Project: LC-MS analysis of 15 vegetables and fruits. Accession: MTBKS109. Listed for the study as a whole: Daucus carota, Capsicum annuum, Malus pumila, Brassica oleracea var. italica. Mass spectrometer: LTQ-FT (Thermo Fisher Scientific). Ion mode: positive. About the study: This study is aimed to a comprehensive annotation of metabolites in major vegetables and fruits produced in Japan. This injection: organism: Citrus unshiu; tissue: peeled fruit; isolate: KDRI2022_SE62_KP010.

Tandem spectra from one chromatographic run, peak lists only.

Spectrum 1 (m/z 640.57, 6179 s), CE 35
above 50% of base peak: [623.48 333.42]
15-50%: [282.30 595.77 391.13 283.33 408.17 389.30 334.29 335.41 409.01 622.49 407.23 583.52]
below 15%: [372.38 388.30 390.30 605.57 594.86 609.03 370.33 327.14 430.00 369.24 374.39 373.30 413.16 613.62 565.33 284.21 193.08 435.29 579.79 305.27 345.39 247.72]

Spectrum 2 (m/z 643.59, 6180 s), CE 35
above 50% of base peak: [627.56]
15-50%: [337.63]
below 15%: [336.91 395.25 501.64 587.63 604.00 500.55 324.34 335.57 591.58 463.29 601.03 249.15 231.43 309.29 515.54 589.23 557.57 567.42 525.30 521.06 461.62 458.03 531.47 243.11 351.36 285.14 505.27 220.86 338.43 559.29 628.19 419.17 479.52 367.21]

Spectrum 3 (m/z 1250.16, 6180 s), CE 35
above 50% of base peak: [937.78]
15-50%: [1233.79 995.57]
below 15%: [981.64 729.67 1250.13 743.53 938.45 982.39 1175.83 625.50 968.86]

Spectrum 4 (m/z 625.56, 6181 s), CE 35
above 50% of base peak: [373.28]
15-50%: [391.05]
below 15%: [551.58 414.20 569.06 606.50 607.50 371.37 390.32 389.30 369.25]

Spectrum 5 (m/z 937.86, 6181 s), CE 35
above 50% of base peak: [626.48]
15-50%: [625.47 627.46 643.57 644.50]
below 15%: [418.27 431.09 417.07 864.90 432.08 642.53 373.38 374.36 419.12 686.57 665.86 429.18 668.22 670.22 865.80 435.31 922.23 430.38 667.56]

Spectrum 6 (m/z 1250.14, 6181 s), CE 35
above 50% of base peak: [937.81]
15-50%: [1233.81 995.77]
below 15%: [1249.91 743.28 981.74 477.25 760.95 1221.17]

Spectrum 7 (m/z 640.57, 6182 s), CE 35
above 50% of base peak: [623.51 333.37]
15-50%: [389.38 622.70 390.34 334.58 282.41 335.35 595.25 283.30 391.19 370.23]
below 15%: [407.99 613.54 372.26 563.31 408.93 597.43 608.93 371.36 525.32 595.91 567.10 415.38 265.45 407.18 583.89 624.48 373.15 471.24 308.79 404.89 397.45 509.33 395.50 349.53]

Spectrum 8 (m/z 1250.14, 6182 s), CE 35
above 50% of base peak: [1233.93 995.73]
15-50%: [937.85 981.65 743.39]
below 15%: [1233.28 1013.56 729.44]

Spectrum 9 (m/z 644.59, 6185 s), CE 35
above 50% of base peak: [336.42 626.52]
15-50%: [335.38 627.68 426.17 337.40 608.99]
below 15%: [250.36 514.53 308.40 556.44 309.15 253.13 310.97 393.23 644.70 278.89 469.47 431.20 563.11 263.04 612.40 306.36 254.11 242.96 432.38 586.79 570.53 598.57 585.70 407.50 327.33 235.30 584.43 203.02 616.37]

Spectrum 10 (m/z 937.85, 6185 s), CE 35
above 50% of base peak: [625.45]
15-50%: [642.98]
below 15%: [417.32 863.66 431.16 864.27 429.34 373.41 642.07 665.64 435.13 623.28 446.98]

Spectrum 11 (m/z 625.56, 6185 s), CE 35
above 50% of base peak: [373.25]
15-50%: [391.00]
below 15%: [414.07 551.48 569.16 607.59 389.06 606.65 371.23 369.25 390.10]

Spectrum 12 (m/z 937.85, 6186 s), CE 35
above 50% of base peak: [626.52 625.55]
15-50%: [418.20 627.59 644.30 430.79 642.93 864.69 432.03 645.16 417.18 643.63]
below 15%: [866.21 435.13 419.04 687.56 685.68 390.97 447.39 436.30 433.10 429.22 450.82 665.97 667.03 921.59 392.00 608.70 449.22 373.25 448.25 686.52 681.40 414.98 865.44 883.77]

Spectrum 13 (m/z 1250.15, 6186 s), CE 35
above 50% of base peak: [1233.87 995.64]
15-50%: [981.73 937.77 743.58]
below 15%: [1013.45 729.32 997.55]

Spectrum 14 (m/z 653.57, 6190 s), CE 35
above 50% of base peak: [383.28]
15-50%: [635.67 201.10 634.88 389.25]
below 15%: [215.08 401.43 371.36 355.40 369.07 233.11 313.17 327.20 406.91 333.15 219.09 323.38 351.16 285.10 229.12 400.80 319.44 340.80 243.25 359.12 190.99 186.99 205.15 579.27 203.14 405.86 257.09 345.12 188.87 536.33 266.99]

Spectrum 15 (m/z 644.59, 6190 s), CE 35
above 50% of base peak: [336.55 626.41 335.41]
15-50%: [627.40 585.69 337.50]
below 15%: [469.45 566.97 644.75 516.43 590.00 616.47 339.45 435.44 327.40 499.15 268.81 583.92 427.21 355.25 624.81 478.23 523.44 280.94 361.51 314.27 586.41 597.46 253.01 308.43 483.65 273.36 383.05 561.46 537.43 419.37]

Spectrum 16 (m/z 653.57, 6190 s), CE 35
above 50% of base peak: [383.27]
15-50%: [401.30 384.40 635.66 636.60 355.31 369.23 201.04 215.09 333.27]
below 15%: [389.39 218.96 313.40 341.22 229.10 373.25 406.89 187.01 205.01 371.08 370.29 327.13 233.15 402.16 351.23 243.06 202.07 390.35 345.17 323.29 190.88 599.72 257.06 356.29 305.33 334.34]

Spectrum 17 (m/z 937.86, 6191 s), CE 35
above 50% of base peak: [417.24]
15-50%: [431.06 625.51 643.04]
below 15%: [685.72 458.37 669.04 863.77 435.21 666.16 449.22 432.91 373.18 428.54 687.35 718.72 683.63 431.71 921.04 485.14 345.37]

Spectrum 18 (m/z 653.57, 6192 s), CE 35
above 50% of base peak: [383.33]
15-50%: [635.81 401.20 355.34 201.07]
below 15%: [634.67 371.33 369.33 389.21 215.03 313.23 219.05 333.29 327.33 187.04 204.99 341.16 406.96 345.40 599.35 323.16 332.62 229.08 351.00 265.38 331.36 419.39 233.07 373.38 374.48 385.41 291.20]

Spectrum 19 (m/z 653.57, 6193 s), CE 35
above 50% of base peak: [383.26]
15-50%: [384.38 201.04 636.63 215.07 401.26 369.22 389.31 635.75]
below 15%: [190.96 355.17 219.00 341.26 205.00 333.34 402.16 187.09 370.64 407.03 233.05 330.93 356.28 372.54 247.10 313.28 371.44 299.20 229.07 327.22 189.07 202.00 216.12 350.41 243.21 318.31 619.45]

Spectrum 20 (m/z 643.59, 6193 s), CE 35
above 50% of base peak: [335.38 336.52 626.62]
15-50%: [337.49]
below 15%: [566.28 568.63 501.47 328.90 582.44 627.42 625.66 363.44 223.00 463.59 643.65 608.93 254.12 457.60 439.20 345.56 388.36 293.13 451.27 283.51 534.11 353.22 532.82 628.67 609.54 490.90 515.90 415.28 319.53 535.66 197.16 598.50]

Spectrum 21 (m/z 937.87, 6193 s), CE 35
above 50% of base peak: [417.17 431.21]
15-50%: [434.98 643.07 625.58]
below 15%: [685.69 937.73 920.49 449.30 877.69 433.19 458.31 669.37 919.79 474.91 873.80 899.12 701.63 755.62 310.32 414.15 353.24 393.31 390.51 413.25]

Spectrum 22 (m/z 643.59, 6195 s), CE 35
above 50% of base peak: [335.36]
15-50%: [336.45 625.55]
below 15%: [308.28 624.86 643.72 410.99 327.21 309.33 626.55 615.72 583.40 392.25 477.80 555.65 480.77 543.34 257.87 217.17 283.26]

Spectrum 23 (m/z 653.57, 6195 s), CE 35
above 50% of base peak: [383.38 635.51]
15-50%: [201.03 401.26 389.33 634.78 355.22 333.06 215.06]
below 15%: [617.53 232.93 191.00 406.75 265.09 371.34 243.00 204.97 341.25 187.06 228.99 636.71 219.00 369.33 327.17 351.21 271.27 203.12 540.48 315.25 317.23 619.29 418.57 277.14 261.01 359.11 323.26]

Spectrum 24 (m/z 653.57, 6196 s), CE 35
above 50% of base peak: [383.30]
15-50%: [384.32 636.65 401.22 200.95 389.27 215.05 371.46 219.08]
below 15%: [406.83 229.14 355.30 215.96 635.71 373.23 341.33 191.00 369.26 247.15 402.27 319.34 356.43 333.33 186.97 370.56 233.19 285.18 205.06 347.04 350.79 381.11 313.16 390.32 202.95 558.46 257.09]

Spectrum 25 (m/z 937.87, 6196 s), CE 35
above 50% of base peak: [417.22]
15-50%: [431.13 685.56 435.26 937.96]
below 15%: [433.24 449.47 625.30 919.82 415.26 669.18 433.85 849.18 458.19 918.74 881.81 779.26 451.15 696.66 686.46]

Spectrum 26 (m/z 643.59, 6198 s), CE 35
above 50% of base peak: [335.53]
15-50%: [625.42 336.36]
below 15%: [583.56 308.40 643.74 333.47 585.91 626.42 597.37 607.31 565.27 284.20 371.53 585.28 267.24 483.05 608.00 579.67 613.75 615.87]

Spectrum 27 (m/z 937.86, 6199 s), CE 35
above 50% of base peak: [417.17]
15-50%: [431.16 685.61]
below 15%: [435.02 625.70 449.19 920.35 433.17 937.83 458.04 919.14 474.12 539.60 447.03 699.71 417.77 405.17]

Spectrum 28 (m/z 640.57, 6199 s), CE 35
above 50% of base peak: [622.62 282.27 389.31 594.70 621.49 390.34 406.97]
15-50%: [407.95 333.44 370.43 369.37 371.39 429.90 388.44 335.45]
below 15%: [387.16 564.04 188.99 310.51 611.90 283.23 418.49 374.38 640.39 391.14 612.71 372.15 559.63 265.36 577.32 604.57 596.91 312.93 586.70 395.26 583.70]

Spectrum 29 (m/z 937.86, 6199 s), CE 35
above 50% of base peak: [417.08]
15-50%: [435.25 430.87 418.15 685.65 431.47]
below 15%: [434.30 643.25 669.42 458.12 433.38 429.20 686.62 625.50 436.26 449.20 459.41 472.34 450.17 728.34 432.51 415.20 769.10]

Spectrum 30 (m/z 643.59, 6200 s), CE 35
above 50% of base peak: [335.44]
15-50%: [625.58 336.51]
below 15%: [308.28 643.49 597.79 585.71 253.16 317.22 329.32 249.02 562.71 583.45 607.57 385.47 372.49 467.48 547.76]

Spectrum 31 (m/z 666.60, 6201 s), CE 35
above 50% of base peak: [622.65 650.68 626.33 310.37]
15-50%: [649.65 644.06 338.27 440.65 283.30 417.60 510.50]
below 15%: [389.37 637.01 554.97 520.20 627.16 583.90 377.17 627.78 287.17 407.06 390.46 623.48 559.24 482.67 590.83 573.33 328.68 418.54 500.34 499.06 569.37 524.69 486.51 357.61 580.55]

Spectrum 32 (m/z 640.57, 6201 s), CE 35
above 50% of base peak: [622.56 621.51 282.28 594.70 389.30]
15-50%: [390.30 407.92 406.91 333.36 369.38 372.31 611.46 335.47]
below 15%: [371.39 623.54 387.16 370.40 249.57 429.60 204.95 580.32 312.32 450.31 577.49 411.58 431.27 265.22 283.36 340.57 361.04 437.10 328.29 187.17 373.37 559.23 357.51]

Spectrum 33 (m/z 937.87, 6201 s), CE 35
above 50% of base peak: [417.04 431.03]
15-50%: [418.28 435.18]
below 15%: [449.21 685.57 686.58 415.78 431.96 450.12 433.00 625.76 642.59 669.35 458.24 724.44 472.44 319.36 305.27 448.01 415.05 429.21 434.39 920.12]

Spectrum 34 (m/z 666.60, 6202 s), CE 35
above 50% of base peak: [650.50 310.29 622.68 626.57]
15-50%: [649.70 651.59 632.93 293.16]
below 15%: [538.63 416.53 643.41 380.27 568.64 584.60 312.42 407.62 371.30 406.56 640.59 468.16 566.46 526.38 361.06 644.18 322.19 355.15 428.14 536.49 374.41 440.32 557.69 390.42 654.37 439.40 606.40 389.56]

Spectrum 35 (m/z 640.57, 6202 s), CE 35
above 50% of base peak: [622.65 389.31 282.21 594.64 621.61 406.97 390.25]
15-50%: [333.55 369.32 371.35 372.38 387.20 312.71 407.96 604.45 370.41 218.82]
below 15%: [249.24 620.78 605.32 338.17 591.63 247.41 265.22 388.05 582.72 612.84 201.09 593.80 584.45 188.95 359.08 611.59 302.99 357.36 229.13]

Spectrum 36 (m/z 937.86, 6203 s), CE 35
above 50% of base peak: [417.10]
15-50%: [431.13 449.16 418.17]
below 15%: [685.33 435.22 433.28 920.46 436.19 458.34 432.05 686.57 669.07 670.32 447.37 459.68]

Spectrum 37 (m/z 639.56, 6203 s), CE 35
above 50% of base peak: [621.55 389.37 406.85]
15-50%: [371.18 387.27 620.90 369.43]
below 15%: [611.59 205.02 562.94 430.11 603.49 311.32 355.15 411.51 410.36 331.41 594.70 253.17 373.44 429.36 308.45 413.99 189.16 249.32 353.31 254.28 391.38 229.03 511.04 425.58 593.67 350.57 443.21 191.14 579.49]

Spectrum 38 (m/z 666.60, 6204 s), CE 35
above 50% of base peak: [622.69 310.25 650.71]
15-50%: [626.44 625.66 632.55 649.85 389.18 329.51 361.09 293.42]
below 15%: [406.84 611.05 618.75 418.38 633.18 538.29 605.22 335.15 415.25 640.30 612.34 441.04 469.57 510.70 481.65 520.49 373.20 337.26 566.30 361.70 567.21 311.18 354.72 345.29 439.24]

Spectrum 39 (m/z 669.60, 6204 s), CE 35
above 50% of base peak: [651.55 650.93 310.52 623.06]
15-50%: [510.58 644.21 461.41 369.15 389.18 579.00]
below 15%: [275.36 440.57 344.68 623.79 537.16 309.87 614.88 627.83 613.40 431.33 541.39 255.11 305.30 415.54 435.31 611.66 407.80 430.41 443.57 335.48 279.49 412.29 635.69 395.50 311.28 339.28]

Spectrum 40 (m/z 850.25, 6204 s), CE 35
above 50% of base peak: [831.67 832.65]
15-50%: [282.39 281.24 519.44 849.97 283.39 597.00 635.31]
below 15%: [833.87 804.33 691.75 598.31 337.29 703.65 683.48 794.51 251.22 472.08 441.49 371.59 504.51 636.36 601.32 591.60 568.98 594.79 789.92 470.89 397.31 255.27 483.62 481.39 769.87 565.37 696.69]
